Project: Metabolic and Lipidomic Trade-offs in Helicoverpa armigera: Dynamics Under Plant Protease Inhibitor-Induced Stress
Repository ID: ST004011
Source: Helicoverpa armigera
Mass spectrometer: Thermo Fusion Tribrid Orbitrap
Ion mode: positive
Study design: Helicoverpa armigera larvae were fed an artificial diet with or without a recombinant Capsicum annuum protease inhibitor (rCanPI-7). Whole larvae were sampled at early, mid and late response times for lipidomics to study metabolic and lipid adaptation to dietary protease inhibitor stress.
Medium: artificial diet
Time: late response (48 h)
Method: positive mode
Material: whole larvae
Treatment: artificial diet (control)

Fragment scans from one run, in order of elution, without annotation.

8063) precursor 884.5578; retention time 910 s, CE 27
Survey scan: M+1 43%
180.953 19
393.912 19
406.667 19
406.701 29
406.757 26
567.300 21
580.525 27
587.536 33
599.499 22
601.508 100
602.509 30
627.521 27
657.437 18
853.455 18

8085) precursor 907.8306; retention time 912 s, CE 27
95.085 6
100.861 16
100.865 9
265.251 8
601.515 12
603.530 49
604.527 6
605.540 22
606.539 19
607.543 21
608.548 14
623.497 29
625.512 100
627.528 19

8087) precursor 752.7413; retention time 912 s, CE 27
255.230 6
256.233 6
283.261 10
284.265 12
285.268 4
311.293 5
312.296 5
467.463 2
468.464 3
495.493 7
496.497 7
523.525 4
524.528 4
752.735 100

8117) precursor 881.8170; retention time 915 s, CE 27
95.085 7
97.971 22
97.975 11
577.515 61
579.524 11
580.524 14
581.528 14
582.531 7
597.482 11
599.497 100
603.531 38
606.540 8
607.543 10
625.512 70

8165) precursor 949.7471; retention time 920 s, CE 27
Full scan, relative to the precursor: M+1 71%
97.971 4
577.515 7
599.496 10
603.532 3
625.511 7
881.751 100

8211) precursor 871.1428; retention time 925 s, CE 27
86.096 5
184.072 100

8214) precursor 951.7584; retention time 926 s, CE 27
577.515 4
579.529 3
599.497 5
601.513 4
605.545 4
627.529 7
883.765 100

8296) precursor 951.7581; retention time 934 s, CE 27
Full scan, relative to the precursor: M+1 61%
577.514 5
578.519 3
579.530 3
599.497 7
601.511 5
627.527 6
883.766 100

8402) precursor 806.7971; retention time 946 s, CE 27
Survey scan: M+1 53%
255.230 2
283.261 26
311.292 22
522.521 15
540.533 1
550.552 16
568.562 1
578.583 1
806.791 100

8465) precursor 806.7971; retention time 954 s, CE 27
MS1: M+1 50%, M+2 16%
146.981 1
184.072 1
255.230 1
283.261 23
311.292 18
522.521 14
550.552 16
568.568 1
578.584 1
623.496 1
806.791 100

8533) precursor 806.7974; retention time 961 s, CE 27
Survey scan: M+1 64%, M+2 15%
146.981 2
184.072 2
223.808 1
283.261 22
311.292 17
406.754 2
406.804 2
522.521 15
549.393 2
550.552 14
578.580 2
623.497 4
775.237 2
806.791 100

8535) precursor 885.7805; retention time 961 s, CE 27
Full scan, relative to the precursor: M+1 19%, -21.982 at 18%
184.072 5
317.059 2
406.666 2
406.696 2
579.312 2
579.532 3
600.499 4
601.508 7
602.518 2
603.519 2
606.547 2
607.560 3
629.537 3
885.776 100
